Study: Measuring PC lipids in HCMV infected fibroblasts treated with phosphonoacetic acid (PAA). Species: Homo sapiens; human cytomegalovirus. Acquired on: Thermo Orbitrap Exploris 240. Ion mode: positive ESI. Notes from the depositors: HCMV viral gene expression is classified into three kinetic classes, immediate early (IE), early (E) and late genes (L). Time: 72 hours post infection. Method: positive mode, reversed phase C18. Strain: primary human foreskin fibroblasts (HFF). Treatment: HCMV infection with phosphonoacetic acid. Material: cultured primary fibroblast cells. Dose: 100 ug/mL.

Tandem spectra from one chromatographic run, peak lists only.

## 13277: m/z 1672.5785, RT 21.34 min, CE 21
185.6452	765
202.0899	999
241.8596	756
263.0483	839
301.6871	719
421.8175	768
730.4821	755
742.4488	777
1001.4578	762

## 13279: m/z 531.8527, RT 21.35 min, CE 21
98.0355	353
142.1227	999
173.1453	428
337.8976	397
370.6689	527
461.2546	347
474.5143	360
517.4482	624

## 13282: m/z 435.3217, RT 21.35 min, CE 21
97.0834	350
145.9589	346
309.9019	404
435.3251	999

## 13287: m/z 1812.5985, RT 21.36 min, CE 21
170.3005	941
170.5529	743
195.0690	902
201.5261	801
213.3593	991
283.7636	785
297.1890	891
592.9084	903
600.1923	935
763.4119	999
970.7134	908
1112.6058	912

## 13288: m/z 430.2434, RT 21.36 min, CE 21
60.0808	227
64.9775	141
73.0471	82
95.0909	96
97.1253	83
136.1501	77
158.9639	870
169.0412	89
274.7412	75
277.7211	93
310.2209	89
313.2214	93
430.2431	999

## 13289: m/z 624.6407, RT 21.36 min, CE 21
88.1120	999
89.1155	298
299.3024	183
472.6979	204
513.2567	407
569.3223	230

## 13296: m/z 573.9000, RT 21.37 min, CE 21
134.0003	908
193.9696	940
273.7246	850
320.8244	955
370.7018	785
378.1461	893
533.3326	999

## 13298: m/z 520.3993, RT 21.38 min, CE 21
102.1279	814
145.0865	878
186.0576	999
188.8049	821
190.1494	783
328.8479	947
401.2240	947

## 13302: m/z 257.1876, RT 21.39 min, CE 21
116.9332	8
117.0161	8
154.8990	10
195.0125	37
196.0057	12
217.9713	10
257.1875	999

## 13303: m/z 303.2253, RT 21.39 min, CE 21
88.1120	117
102.1276	999
148.1591	89
166.0388	112

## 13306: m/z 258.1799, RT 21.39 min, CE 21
70.9804	39
152.9389	36
161.0474	38
196.0050	116
258.1790	999

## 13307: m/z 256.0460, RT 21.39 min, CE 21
125.1073	117
194.0092	664
256.0460	999
